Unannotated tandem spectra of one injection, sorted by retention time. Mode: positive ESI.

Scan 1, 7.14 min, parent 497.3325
71.0886 [0.01]; 85.1053 [0.02]; 89.0627 [0.07]; 111.1217 [0.01]; 121.0679 [0.02]; 127.1495 [0.01]; 133.0902 [0.08]; 134.0952 [0.01]; 144.0809 [0.01]; 165.0954 [0.01]; 166.0946 [0.01]; 177.1151 [0.04]; 178.1196 [0.01]; 277.1026 [0.01]; 333.1999 [0.01]; 415.1891 [0.01]; 433.2045 [0.03]; 451.2166 [0.03]; 477.3142 [0.01]; 478.3008 [0.01]; 494.3222 [0.07]; 494.8249 [0.05]; 495.3285 [0.03]; 495.8295 [0.01]; 497.3314 [1.00]

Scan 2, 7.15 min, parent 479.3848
95.0890 [0.08]; 121.0681 [0.07]; 131.0903 [0.07]; 133.1047 [0.08]; 135.1225 [0.08]; 145.1047 [0.08]; 147.0855 [0.07]; 147.1211 [0.09]; 157.1044 [0.07]; 159.1233 [0.09]; 161.1365 [0.07]; 163.1524 [0.08]; 171.0843 [0.08]; 171.1226 [0.08]; 189.0944 [0.14]; 247.1387 [0.07]; 271.1776 [0.07]; 285.1938 [0.09]; 301.2964 [0.12]; 343.3096 [0.08]; 383.3374 [0.11]; 397.3551 [0.08]; 401.3493 [0.13]; 415.1913 [0.08]; 425.3534 [0.27]; 426.3518 [0.08]; 433.2048 [0.15]; 443.3636 [1.00]; 444.3669 [0.30]; 445.3693 [0.09]; 449.1765 [0.08]; 451.2102 [0.13]; 476.3225 [0.34]; 476.3614 [0.10]; 476.8249 [0.15]; 477.2953 [0.79]

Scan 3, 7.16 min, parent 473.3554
85.1040 [0.01]; 87.0468 [0.01]; 89.0635 [0.01]; 133.0900 [0.02]; 177.1163 [0.01]; 221.0499 [0.01]; 471.3391 [0.01]; 473.3576 [1.00]

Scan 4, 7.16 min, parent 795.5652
133.0887 [0.01]; 793.5487 [0.01]; 795.5646 [1.00]

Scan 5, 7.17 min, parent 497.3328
71.0892 [0.02]; 80.0577 [0.01]; 85.1038 [0.03]; 87.0469 [0.01]; 89.0635 [0.06]; 99.1196 [0.01]; 102.0707 [0.01]; 124.0842 [0.01]; 133.0894 [0.08]; 144.0804 [0.01]; 166.0969 [0.01]; 177.1170 [0.03]; 221.1452 [0.01]; 251.0851 [0.01]; 277.0985 [0.01]; 375.2087 [0.01]; 397.1795 [0.01]; 433.2033 [0.02]; 451.2157 [0.02]; 472.8134 [0.01]; 494.3236 [0.09]; 494.8222 [0.06]; 495.3247 [0.03]; 497.3321 [1.00]

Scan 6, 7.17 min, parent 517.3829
85.1047 [0.01]; 89.0632 [0.03]; 102.0727 [0.01]; 121.0704 [0.01]; 124.0837 [0.01]; 125.1001 [0.01]; 133.0908 [0.03]; 144.0812 [0.01]; 166.0948 [0.01]; 171.1070 [0.01]; 177.1171 [0.02]; 221.1453 [0.01]; 227.1330 [0.01]; 245.1442 [0.01]; 251.0904 [0.01]; 329.2527 [0.01]; 333.1930 [0.01]; 433.2067 [0.01]; 449.1821 [0.01]; 481.3670 [0.01]; 515.3669 [0.02]; 517.3848 [1.00]

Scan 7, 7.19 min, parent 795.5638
795.5641 [1.00]

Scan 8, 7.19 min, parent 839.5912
133.0893 [0.01]; 839.5914 [1.00]

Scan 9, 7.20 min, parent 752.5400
751.5370 [1.00]; 752.5405 [0.41]

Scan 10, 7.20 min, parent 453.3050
71.0884 [0.03]; 73.0319 [0.02]; 85.1048 [0.02]; 87.0473 [0.02]; 89.0630 [0.10]; 102.0701 [0.03]; 117.0942 [0.01]; 124.0849 [0.02]; 133.0890 [0.10]; 134.0939 [0.01]; 144.0820 [0.01]; 161.1359 [0.01]; 177.1178 [0.03]; 189.0479 [0.01]; 233.0769 [0.02]; 251.0890 [0.03]; 275.1196 [0.03]; 277.1062 [0.03]; 321.1339 [0.02]; 428.2809 [0.02]; 428.7903 [0.01]; 450.2955 [0.22]; 450.7968 [0.14]; 451.3009 [0.04]; 453.3038 [1.00]

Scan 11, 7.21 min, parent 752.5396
751.5357 [1.00]; 752.5394 [0.41]

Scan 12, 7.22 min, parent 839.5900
839.5900 [1.00]

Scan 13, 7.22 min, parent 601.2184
85.1040 [0.01]; 89.0622 [0.02]; 121.0679 [0.01]; 133.0893 [0.02]; 134.0924 [0.01]; 163.0807 [0.01]; 171.0471 [0.01]; 177.1161 [0.01]; 233.0841 [0.20]; 234.0867 [0.02]; 261.1151 [0.02]; 365.1420 [0.01]; 381.1039 [0.20]; 382.1075 [0.04]; 409.1377 [0.01]; 421.1345 [0.01]; 479.1787 [0.17]; 480.1818 [0.05]; 481.1847 [0.01]; 601.2182 [1.00]

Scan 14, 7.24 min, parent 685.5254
71.0880 [0.06]; 85.1042 [0.13]; 87.0463 [0.05]; 89.0629 [0.58]; 97.1044 [0.02]; 99.1202 [0.04]; 111.1213 [0.03]; 113.1361 [0.07]; 117.0934 [0.07]; 125.1351 [0.02]; 127.1516 [0.04]; 131.0743 [0.07]; 133.0893 [1.00]; 134.0930 [0.07]; 144.0810 [0.02]; 175.1001 [0.07]; 177.1167 [0.51]; 178.1217 [0.04]; 183.2139 [0.04]; 221.1427 [0.11]; 227.2433 [0.04]; 261.2262 [0.02]; 265.1697 [0.04]; 271.2685 [0.03]; 315.2972 [0.03]; 362.2391 [0.04]; 384.2520 [0.02]; 385.1883 [0.03]; 406.2668 [0.02]; 428.2829 [0.03]; 428.7822 [0.02]; 503.3160 [0.05]; 619.4533 [0.03]; 682.4555 [0.03]; 683.4504 [0.35]; 685.5191 [0.03]

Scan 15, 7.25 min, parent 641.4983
71.0886 [0.08]; 85.1046 [0.17]; 87.0466 [0.05]; 89.0630 [0.61]; 99.1199 [0.05]; 105.0359 [0.03]; 111.1206 [0.06]; 113.1359 [0.08]; 117.0947 [0.08]; 125.1363 [0.04]; 127.1510 [0.06]; 131.0723 [0.03]; 133.0893 [1.00]; 134.0932 [0.10]; 149.0634 [0.05]; 163.0789 [0.04]; 175.0992 [0.03]; 177.1164 [0.43]; 178.1207 [0.04]; 221.1426 [0.08]; 301.2949 [0.03]; 315.2991 [0.03]; 384.2553 [0.05]; 401.3499 [0.07]; 415.3677 [0.03]; 425.3518 [0.15]; 426.3555 [0.06]; 427.3628 [0.03]; 443.3616 [0.42]; 444.3659 [0.13]; 445.3701 [0.03]; 459.2863 [0.03]; 461.3744 [0.09]; 462.3731 [0.03]; 638.4363 [0.03]; 639.4225 [0.44]

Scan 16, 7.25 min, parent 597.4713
71.0892 [0.06]; 85.1040 [0.15]; 87.0454 [0.03]; 89.0625 [0.51]; 90.0675 [0.02]; 99.1201 [0.04]; 105.0361 [0.03]; 111.1197 [0.05]; 113.1357 [0.04]; 117.0948 [0.07]; 125.1362 [0.02]; 127.1508 [0.03]; 131.0729 [0.04]; 133.0893 [1.00]; 134.0932 [0.06]; 135.1014 [0.02]; 149.0640 [0.14]; 150.0684 [0.02]; 163.0804 [0.09]; 177.1164 [0.35]; 221.1418 [0.05]; 227.2424 [0.03]; 233.0834 [0.41]; 234.0869 [0.02]; 340.2290 [0.03]; 369.3601 [0.03]; 371.2366 [0.03]; 381.1019 [0.41]; 382.1055 [0.04]; 415.2625 [0.03]; 415.3671 [0.03]; 428.2801 [0.03]; 479.1780 [0.20]; 480.1837 [0.02]; 595.3937 [0.58]; 595.8716 [0.02]

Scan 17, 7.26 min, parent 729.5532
71.0889 [0.05]; 83.0893 [0.02]; 85.1040 [0.10]; 86.1085 [0.01]; 87.0470 [0.06]; 89.0628 [0.47]; 90.0651 [0.02]; 97.1027 [0.02]; 99.1199 [0.05]; 111.1205 [0.04]; 113.1356 [0.08]; 117.0938 [0.11]; 125.1340 [0.04]; 127.1513 [0.09]; 131.0730 [0.05]; 133.0892 [1.00]; 134.0929 [0.05]; 161.1193 [0.03]; 175.1003 [0.06]; 177.1158 [0.42]; 178.1191 [0.03]; 183.2165 [0.04]; 221.1425 [0.13]; 227.2434 [0.06]; 265.1721 [0.04]; 271.2680 [0.04]; 315.2954 [0.05]; 365.1466 [0.02]; 406.7654 [0.02]; 415.2571 [0.01]; 472.3122 [0.02]; 547.3420 [0.03]; 663.4769 [0.03]; 726.4617 [0.03]; 727.4753 [0.13]; 729.5445 [0.02]

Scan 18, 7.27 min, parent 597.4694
71.0881 [0.08]; 73.0672 [0.03]; 83.0884 [0.02]; 85.1041 [0.21]; 86.1076 [0.02]; 87.0468 [0.04]; 89.0626 [0.72]; 90.0667 [0.03]; 99.1196 [0.04]; 111.1200 [0.05]; 113.1355 [0.05]; 117.0935 [0.07]; 125.1346 [0.02]; 127.1512 [0.03]; 131.0739 [0.03]; 133.0891 [1.00]; 134.0932 [0.07]; 149.0629 [0.05]; 163.0791 [0.05]; 175.0979 [0.03]; 177.1160 [0.37]; 178.1178 [0.03]; 183.2138 [0.03]; 221.1425 [0.05]; 227.2434 [0.02]; 233.0837 [0.20]; 239.1550 [0.03]; 271.2669 [0.02]; 315.2956 [0.02]; 340.2256 [0.03]; 371.2438 [0.03]; 381.1035 [0.20]; 415.2614 [0.03]; 479.1768 [0.09]; 595.3933 [0.44]; 597.4678 [0.02]

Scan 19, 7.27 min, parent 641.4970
71.0883 [0.07]; 85.1037 [0.13]; 87.0461 [0.05]; 89.0625 [0.57]; 97.1055 [0.03]; 99.1185 [0.07]; 111.1204 [0.04]; 113.1349 [0.06]; 117.0948 [0.05]; 125.1349 [0.03]; 127.1517 [0.06]; 133.0887 [1.00]; 134.0914 [0.07]; 175.0998 [0.06]; 177.1160 [0.45]; 178.1184 [0.03]; 183.2136 [0.03]; 221.1418 [0.08]; 227.2401 [0.05]; 271.2706 [0.04]; 301.2955 [0.03]; 315.2967 [0.04]; 381.3596 [0.04]; 384.2509 [0.04]; 401.3490 [0.03]; 409.3550 [0.04]; 425.3506 [0.06]; 427.3646 [0.11]; 428.3705 [0.05]; 443.3609 [0.19]; 444.3619 [0.05]; 445.3778 [0.10]; 446.3828 [0.03]; 459.2919 [0.03]; 461.3719 [0.05]; 639.4208 [0.24]

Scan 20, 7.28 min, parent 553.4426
71.0887 [0.09]; 83.0887 [0.02]; 85.1035 [0.16]; 86.1077 [0.02]; 87.0470 [0.04]; 89.0624 [0.74]; 90.0652 [0.03]; 97.1045 [0.02]; 99.1199 [0.04]; 100.1244 [0.02]; 111.1180 [0.04]; 113.1349 [0.03]; 117.0928 [0.04]; 125.1364 [0.02]; 127.1500 [0.02]; 131.0743 [0.03]; 132.1055 [0.01]; 133.0890 [1.00]; 134.0936 [0.07]; 161.1219 [0.01]; 175.1013 [0.02]; 177.1159 [0.38]; 178.1194 [0.06]; 179.1186 [0.02]; 183.2117 [0.02]; 195.1264 [0.03]; 221.1433 [0.04]; 227.2404 [0.02]; 239.1500 [0.03]; 296.2009 [0.03]; 318.2125 [0.02]; 327.2068 [0.03]; 371.2353 [0.07]; 384.2532 [0.02]; 551.3671 [0.59]; 553.4467 [0.02]

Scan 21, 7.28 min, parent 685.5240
71.0883 [0.04]; 85.1035 [0.15]; 87.0461 [0.07]; 89.0626 [0.54]; 90.0659 [0.02]; 91.0678 [0.02]; 99.1201 [0.06]; 111.1196 [0.03]; 113.1359 [0.07]; 117.0932 [0.11]; 125.1356 [0.02]; 127.1513 [0.07]; 131.0725 [0.04]; 133.0887 [1.00]; 134.0923 [0.09]; 135.1031 [0.02]; 161.1204 [0.03]; 175.0998 [0.03]; 177.1157 [0.46]; 178.1197 [0.04]; 183.2141 [0.03]; 219.1258 [0.02]; 221.1428 [0.07]; 227.2413 [0.05]; 265.1682 [0.03]; 271.2666 [0.03]; 315.2971 [0.05]; 409.3514 [0.02]; 415.2605 [0.02]; 427.3672 [0.05]; 428.3677 [0.02]; 445.3752 [0.07]; 503.3188 [0.03]; 682.4578 [0.03]; 683.4457 [0.16]; 683.9205 [0.02]

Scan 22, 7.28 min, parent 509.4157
71.0885 [0.08]; 73.0674 [0.02]; 83.0882 [0.03]; 85.1040 [0.18]; 87.0466 [0.02]; 89.0622 [0.76]; 97.1041 [0.03]; 99.1190 [0.06]; 107.0719 [0.03]; 111.1188 [0.06]; 113.1335 [0.03]; 117.0933 [0.05]; 125.1003 [0.02]; 127.1519 [0.02]; 131.0748 [0.03]; 133.0890 [1.00]; 134.0922 [0.08]; 177.1168 [0.32]; 178.1207 [0.03]; 183.2151 [0.03]; 195.1243 [0.02]; 221.1397 [0.02]; 227.2421 [0.02]; 239.1552 [0.02]; 274.1748 [0.02]; 283.1802 [0.04]; 327.2100 [0.06]; 328.2107 [0.02]; 333.1959 [0.03]; 340.2278 [0.02]; 340.7263 [0.02]; 385.3175 [0.02]; 415.1877 [0.02]; 433.2057 [0.02]; 507.3379 [0.71]; 509.4093 [0.02]

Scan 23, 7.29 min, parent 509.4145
71.0880 [0.16]; 73.0678 [0.02]; 85.1039 [0.20]; 86.1060 [0.03]; 87.0471 [0.07]; 89.0619 [0.89]; 97.1030 [0.04]; 99.1191 [0.07]; 107.0727 [0.02]; 107.0867 [0.03]; 111.1189 [0.05]; 113.1357 [0.02]; 117.0923 [0.04]; 125.1348 [0.03]; 127.1494 [0.04]; 133.0886 [1.00]; 134.0920 [0.10]; 135.1049 [0.03]; 177.1158 [0.32]; 178.1183 [0.05]; 183.2136 [0.04]; 195.1251 [0.04]; 221.1413 [0.04]; 227.2369 [0.02]; 233.0837 [0.02]; 239.1530 [0.04]; 271.2715 [0.02]; 283.1813 [0.03]; 296.1976 [0.03]; 318.2092 [0.03]; 327.2086 [0.08]; 333.1967 [0.03]; 397.1859 [0.02]; 433.1996 [0.03]; 507.2833 [0.02]; 507.3400 [0.53]

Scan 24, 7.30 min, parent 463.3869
81.0730 [0.25]; 85.1040 [0.32]; 89.0620 [0.71]; 95.0880 [0.42]; 105.0729 [0.32]; 107.0885 [0.32]; 109.1038 [0.39]; 121.1041 [0.44]; 123.1197 [0.30]; 131.0889 [0.28]; 133.0892 [1.00]; 135.1200 [0.61]; 145.1044 [0.73]; 147.1199 [0.55]; 149.1356 [0.43]; 159.1202 [0.47]; 161.1358 [0.38]; 163.1512 [0.40]; 173.1365 [0.35]; 177.1157 [0.40]; 187.1509 [0.27]; 199.1508 [0.31]; 213.1682 [0.24]; 241.2009 [0.33]; 275.2789 [0.42]; 333.2850 [0.25]; 367.3423 [0.33]; 381.3594 [0.64]; 385.3535 [0.44]; 409.3538 [0.61]; 410.3583 [0.24]; 415.1924 [0.24]; 427.3646 [0.74]; 428.3678 [0.31]; 433.2026 [0.26]; 445.3769 [0.36]

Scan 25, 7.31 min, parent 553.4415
71.0885 [0.10]; 73.0673 [0.02]; 83.0895 [0.03]; 85.1034 [0.15]; 87.0482 [0.04]; 89.0622 [0.68]; 90.0647 [0.02]; 97.1045 [0.03]; 99.1197 [0.04]; 111.1190 [0.05]; 113.1357 [0.03]; 117.0939 [0.03]; 125.1357 [0.02]; 127.1508 [0.04]; 131.0738 [0.04]; 133.0888 [1.00]; 134.0918 [0.08]; 175.0987 [0.02]; 177.1157 [0.32]; 178.1190 [0.03]; 183.2146 [0.02]; 221.1408 [0.05]; 227.2433 [0.02]; 239.1532 [0.02]; 265.1696 [0.01]; 271.2681 [0.02]; 283.1816 [0.02]; 296.1992 [0.02]; 315.2959 [0.02]; 327.2078 [0.04]; 340.2266 [0.03]; 371.2314 [0.05]; 384.2535 [0.02]; 550.3666 [0.02]; 551.3663 [0.18]; 553.4361 [0.01]

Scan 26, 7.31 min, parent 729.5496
71.0882 [0.07]; 85.1041 [0.08]; 87.0458 [0.07]; 89.0624 [0.55]; 90.0664 [0.03]; 99.1197 [0.03]; 111.1191 [0.03]; 113.1343 [0.07]; 117.0936 [0.11]; 127.1504 [0.07]; 131.0745 [0.04]; 133.0886 [1.00]; 134.0917 [0.07]; 141.1675 [0.02]; 175.0997 [0.05]; 177.1156 [0.51]; 178.1200 [0.06]; 183.2151 [0.07]; 219.1255 [0.02]; 221.1419 [0.11]; 227.1341 [0.02]; 227.2396 [0.05]; 265.1703 [0.03]; 271.2689 [0.05]; 315.2951 [0.03]; 353.2234 [0.03]; 385.1873 [0.04]; 386.1895 [0.07]; 406.2728 [0.03]; 415.2635 [0.02]; 547.3478 [0.02]; 663.4797 [0.03]; 726.4404 [0.03]; 726.4790 [0.05]; 727.4692 [0.08]; 729.5480 [0.04]

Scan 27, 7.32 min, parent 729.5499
71.0880 [0.06]; 85.1040 [0.13]; 87.0457 [0.05]; 89.0628 [0.48]; 99.1198 [0.06]; 111.1176 [0.03]; 113.1348 [0.06]; 114.1372 [0.03]; 117.0946 [0.08]; 125.1349 [0.05]; 127.1499 [0.10]; 131.0732 [0.05]; 133.0885 [1.00]; 134.0924 [0.05]; 161.1209 [0.03]; 175.1006 [0.05]; 177.1154 [0.45]; 178.1208 [0.02]; 183.2132 [0.09]; 221.1399 [0.11]; 227.2399 [0.04]; 265.1699 [0.02]; 271.2685 [0.03]; 313.2804 [0.03]; 315.2963 [0.07]; 371.2334 [0.02]; 384.2477 [0.02]; 385.1877 [0.06]; 386.1888 [0.03]; 387.1794 [0.02]; 406.2708 [0.02]; 415.2648 [0.03]; 663.4792 [0.03]; 726.4789 [0.03]; 726.9471 [0.03]; 727.4684 [0.09]

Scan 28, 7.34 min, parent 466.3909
71.0880 [0.10]; 85.1035 [0.32]; 89.0620 [0.99]; 90.0676 [0.08]; 93.0719 [0.04]; 95.0895 [0.06]; 97.1045 [0.05]; 99.1202 [0.07]; 109.1034 [0.08]; 111.1198 [0.05]; 113.1353 [0.07]; 117.0938 [0.05]; 119.0897 [0.06]; 121.1043 [0.06]; 123.1177 [0.05]; 133.0889 [1.00]; 134.0928 [0.08]; 135.1193 [0.06]; 145.1037 [0.08]; 147.1206 [0.06]; 149.1359 [0.06]; 157.1032 [0.04]; 159.1208 [0.06]; 161.1355 [0.04]; 163.1512 [0.04]; 175.1501 [0.07]; 177.1163 [0.28]; 195.1265 [0.08]; 239.1535 [0.08]; 283.1798 [0.17]; 381.3610 [0.05]; 409.3546 [0.09]; 427.3665 [0.08]; 445.3750 [0.07]; 463.3118 [0.14]; 464.3134 [0.07]

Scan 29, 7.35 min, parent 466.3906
71.0886 [0.09]; 83.0888 [0.05]; 85.1040 [0.30]; 86.1065 [0.04]; 89.0621 [1.00]; 95.0875 [0.05]; 107.0880 [0.05]; 109.1039 [0.03]; 111.1197 [0.04]; 113.1345 [0.04]; 123.1208 [0.06]; 133.0893 [0.97]; 134.0911 [0.06]; 135.1208 [0.06]; 145.1037 [0.07]; 147.1204 [0.09]; 149.1376 [0.06]; 159.1208 [0.05]; 161.1370 [0.08]; 173.0975 [0.04]; 177.1160 [0.27]; 178.1183 [0.05]; 183.2138 [0.04]; 187.1504 [0.04]; 195.1264 [0.07]; 199.1535 [0.04]; 227.1840 [0.04]; 230.1586 [0.04]; 239.1506 [0.07]; 283.1805 [0.14]; 381.3562 [0.05]; 409.3545 [0.08]; 427.3652 [0.04]; 428.3663 [0.07]; 463.3117 [0.10]; 464.3082 [0.04]

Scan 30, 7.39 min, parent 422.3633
69.0730 [0.04]; 71.0865 [0.16]; 85.1028 [0.18]; 86.1074 [0.03]; 89.0618 [1.00]; 90.0664 [0.07]; 95.0520 [0.03]; 95.0897 [0.03]; 97.1047 [0.04]; 99.1207 [0.03]; 107.0890 [0.03]; 111.1190 [0.03]; 113.1348 [0.04]; 123.1179 [0.02]; 133.0889 [0.62]; 134.0903 [0.03]; 135.0853 [0.03]; 135.1019 [0.03]; 151.0988 [0.07]; 151.1187 [0.03]; 161.1382 [0.03]; 175.1565 [0.03]; 177.1139 [0.16]; 195.1269 [0.11]; 239.1549 [0.18]; 240.1539 [0.06]; 274.1836 [0.05]; 369.1646 [0.04]; 373.2309 [0.03]; 397.1808 [0.03]; 415.1956 [0.05]

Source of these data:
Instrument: maXis
Study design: Test of swab sampling for the International Space Station project. Swabs were loaded at different dose levels and compared with transfer controls, plate blanks and pooled QC samples.
Material: swab
Title: International Space Station Swab Testing - Maxis
